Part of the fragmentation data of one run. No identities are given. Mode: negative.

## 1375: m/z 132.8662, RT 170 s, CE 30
132.8662 100
115.0031 2
85.9250 2
55.9066 2

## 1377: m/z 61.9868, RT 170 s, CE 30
61.9868 100

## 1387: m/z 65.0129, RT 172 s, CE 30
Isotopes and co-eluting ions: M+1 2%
65.0129 100
64.0050 4

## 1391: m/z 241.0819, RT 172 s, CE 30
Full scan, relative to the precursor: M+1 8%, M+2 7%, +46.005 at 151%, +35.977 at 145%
151.0500 100
153.0896 66
178.0949 59
87.9912 53

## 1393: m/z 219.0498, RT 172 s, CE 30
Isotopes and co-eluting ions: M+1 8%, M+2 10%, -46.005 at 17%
219.0460 100
203.5134 74
190.5135 72
175.3253 61
183.4622 61
83.6082 59

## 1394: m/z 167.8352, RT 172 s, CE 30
132.8662 100
167.8352 23

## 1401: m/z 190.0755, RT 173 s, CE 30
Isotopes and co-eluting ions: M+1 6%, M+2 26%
190.0753 100
116.0384 64
100.0435 7
117.0349 3

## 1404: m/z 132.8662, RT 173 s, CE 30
132.8662 100
115.0019 2
71.0122 2
60.0895 1

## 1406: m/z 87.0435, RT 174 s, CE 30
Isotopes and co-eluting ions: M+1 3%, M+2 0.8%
87.0435 100
78.3108 8
55.0946 8
52.2123 7
85.2348 6

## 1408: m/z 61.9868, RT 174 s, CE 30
61.9867 100

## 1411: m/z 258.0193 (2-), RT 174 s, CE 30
79.9557 100
210.5289 76
258.0193 71
218.0405 34
138.0625 14
435.0739 11
211.0306 11
436.0811 7
421.0575 6
190.0760 6
137.0589 6
356.1251 4

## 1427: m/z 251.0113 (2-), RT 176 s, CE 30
79.9557 100
251.0114 68
211.0330 62
203.5211 19
422.0647 13
211.5341 6
342.1102 6
221.0924 5
421.0587 4
201.3797 4

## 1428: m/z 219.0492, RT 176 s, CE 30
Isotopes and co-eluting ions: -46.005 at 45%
219.0464 100
172.9570 52
154.9456 50
185.0240 16
175.0757 14

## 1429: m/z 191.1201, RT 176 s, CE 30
117.0348 100
101.0399 10

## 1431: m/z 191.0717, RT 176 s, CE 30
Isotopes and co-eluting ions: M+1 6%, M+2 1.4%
191.0717 100
117.0347 66
101.0399 7

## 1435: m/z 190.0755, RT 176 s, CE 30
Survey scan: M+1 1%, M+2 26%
190.0754 100
116.0384 59
100.0436 6
117.0346 2

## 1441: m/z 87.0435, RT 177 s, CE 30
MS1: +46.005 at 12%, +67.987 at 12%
87.0435 100
51.2765 22
84.1859 21
59.7284 19
58.9797 18

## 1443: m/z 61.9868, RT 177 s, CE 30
61.9868 100

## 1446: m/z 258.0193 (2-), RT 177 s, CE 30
79.9557 100
210.5289 75
258.0193 68
218.0405 33
211.0301 11
435.0738 10
436.0833 6
421.0582 6
190.0755 4

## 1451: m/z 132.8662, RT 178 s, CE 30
132.8661 100
71.0124 6
115.0021 4
123.1110 2
105.0113 2

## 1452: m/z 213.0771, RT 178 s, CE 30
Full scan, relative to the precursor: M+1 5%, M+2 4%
213.0766 100
64.9686 10
197.9907 9
149.1151 9
63.9609 4
147.0994 4
125.0589 3
151.0744 2
148.1111 1
141.0007 1
169.0850 1
136.0429 1

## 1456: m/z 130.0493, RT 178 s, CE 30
58.0283 100
59.1186 63
87.0443 60
105.4772 57
105.4855 56
94.9102 52
101.4440 52

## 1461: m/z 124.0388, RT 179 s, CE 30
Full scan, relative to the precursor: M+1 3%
124.0386 100
109.0155 29
96.0437 4
103.8537 2

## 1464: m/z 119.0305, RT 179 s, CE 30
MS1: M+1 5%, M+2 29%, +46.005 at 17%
119.0307 100
63.0044 32
101.0201 12
101.9228 7
99.0245 7

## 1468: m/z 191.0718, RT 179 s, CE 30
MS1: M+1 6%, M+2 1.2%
191.0717 100
117.0348 63
101.0399 7
111.0071 4

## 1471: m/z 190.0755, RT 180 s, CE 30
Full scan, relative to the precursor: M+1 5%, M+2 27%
190.0754 100
116.0384 63
100.0435 6

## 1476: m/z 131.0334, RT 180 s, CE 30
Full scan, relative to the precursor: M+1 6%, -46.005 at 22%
87.0435 100
79.6426 13
115.1124 13
51.0302 12

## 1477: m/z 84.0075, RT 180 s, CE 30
66.4804 100
50.2179 99
57.0026 98

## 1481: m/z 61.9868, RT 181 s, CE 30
61.9868 100

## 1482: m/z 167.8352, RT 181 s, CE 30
132.8661 100
167.8353 21

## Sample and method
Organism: Homo sapiens
Acquired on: Thermo Q Exactive Plus Orbitrap
Preparation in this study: 20 uL jejunum supernatant, biphasic liquid-liquid extraction; HILIC and CSH LC-MS/MS in positive and negative modes on Q Exactive Plus; MS-DIAL processing.
Sample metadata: material: jejunum lumen supernatant; method: HILIC, negative mode; time: time point 9; factor: Time point 9
Dataset: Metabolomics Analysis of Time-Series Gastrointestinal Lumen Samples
